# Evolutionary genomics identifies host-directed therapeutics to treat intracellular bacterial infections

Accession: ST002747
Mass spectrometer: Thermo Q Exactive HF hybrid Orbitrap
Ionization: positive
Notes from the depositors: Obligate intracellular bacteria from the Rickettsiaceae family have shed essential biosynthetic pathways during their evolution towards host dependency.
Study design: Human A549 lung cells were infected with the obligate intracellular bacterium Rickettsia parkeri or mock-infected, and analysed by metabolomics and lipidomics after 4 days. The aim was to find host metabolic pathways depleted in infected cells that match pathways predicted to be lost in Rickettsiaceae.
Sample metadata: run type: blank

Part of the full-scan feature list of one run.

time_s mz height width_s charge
296 796.700 6.9e5 2 1
297 738.647 1.4e8 4 1
297 737.641 6.0e6 4 -
297 782.570 5.8e5 4 1
297 376.396 2.2e6 4 1
304 454.462 7.7e6 4 1
304 782.570 6.3e5 4 1
305 758.570 4.2e6 10 1
305 440.447 1.6e6 4 1
305 641.303 1.1e6 4 1
306 732.554 8.7e6 5 1
306 754.536 9.3e5 5 1
308 766.554 6.6e5 4 1
309 772.363 7.2e5 6 1
309 670.440 6.5e5 7 -
310 712.487 2.4e6 8 1
310 726.502 2.3e6 8 1
310 767.408 1.5e6 6 1
310 642.409 7.5e5 8 1
311 610.577 7.0e6 4 1
311 625.382 5.9e5 8 -
313 640.587 6.5e5 13 1
314 673.543 1.5e6 4 1
314 586.438 9.1e5 4 1
314 708.511 7.0e5 4 1
314 687.559 1.6e6 4 1
314 694.495 7.4e5 4 1
316 636.592 5.5e6 4 1
316 860.573 1.9e6 7 -
316 509.504 1.0e6 8 1
316 833.553 7.6e5 7 -
317 811.666 8.3e6 5 1
317 843.582 1.8e6 6 -
317 784.585 1.6e6 7 1
317 792.571 1.0e6 4 -
317 1195.389 9.1e5 4 -
317 1194.385 7.0e5 5 -
317 610.624 6.8e5 6 -
317 809.587 6.4e5 2 -
317 775.595 3.7e7 5 1
317 764.604 3.3e6 4 2
317 1141.409 2.5e6 3 2
317 840.718 1.7e6 4 1
317 962.715 1.7e6 5 1
317 692.559 1.1e6 4 -
317 754.788 1.0e6 3 1
317 775.092 8.2e5 2 -
317 754.233 6.1e5 2 -
317 776.096 3.2e6 5 1
317 1528.701 1.8e6 3 1
317 854.734 1.4e6 4 1
317 753.244 1.3e6 4 -
317 301.787 1.2e6 4 -
317 1527.193 7.6e5 2 -
317 755.578 6.4e5 3 -
318 753.613 5.0e8 4 1
318 1506.218 2.1e7 3 1
318 1528.200 5.3e6 3 1
318 1151.897 5.2e6 4 2
318 1505.212 2.5e6 3 -
318 301.796 2.4e6 3 -
318 791.568 2.4e6 5 -
318 797.650 1.8e6 4 1
318 1517.203 1.2e6 3 2
318 1194.887 9.8e5 4 -
318 612.556 8.1e5 36 -
318 521.513 7.2e5 186 -
318 810.661 5.9e5 5 -
318 752.607 3.3e7 4 -
318 1140.908 2.4e6 3 1
318 774.588 2.0e6 5 -
318 1510.229 8.1e5 3 -
319 751.600 1.3e6 4 -
319 844.585 9.7e5 5 -
319 778.604 7.8e5 5 -
319 1151.393 7.7e5 4 -
319 304.175 6.9e5 5 -
320 746.570 1.2e6 4 -
320 662.608 6.7e5 4 -
320 861.576 9.0e5 4 -
324 580.494 8.8e5 8 1
324 650.572 8.1e5 8 1
325 664.588 9.3e5 11 1
325 597.467 1.4e6 4 1
325 592.511 1.2e6 4 1
325 540.535 1.2e6 9 -
328 711.567 3.5e6 4 1
328 733.549 1.0e6 5 1
329 718.575 2.0e6 5 1
331 724.528 8.6e5 5 1
331 744.591 6.0e5 8 1
334 734.570 2.6e6 4 1
334 1215.748 7.7e5 4 1
334 1194.819 3.9e6 4 1
334 1199.774 9.7e5 3 1
335 522.598 1.6e6 5 1
338 782.567 2.2e6 5 1
339 760.586 1.8e7 5 1
342 808.583 6.8e5 6 1
343 786.601 5.5e6 6 1
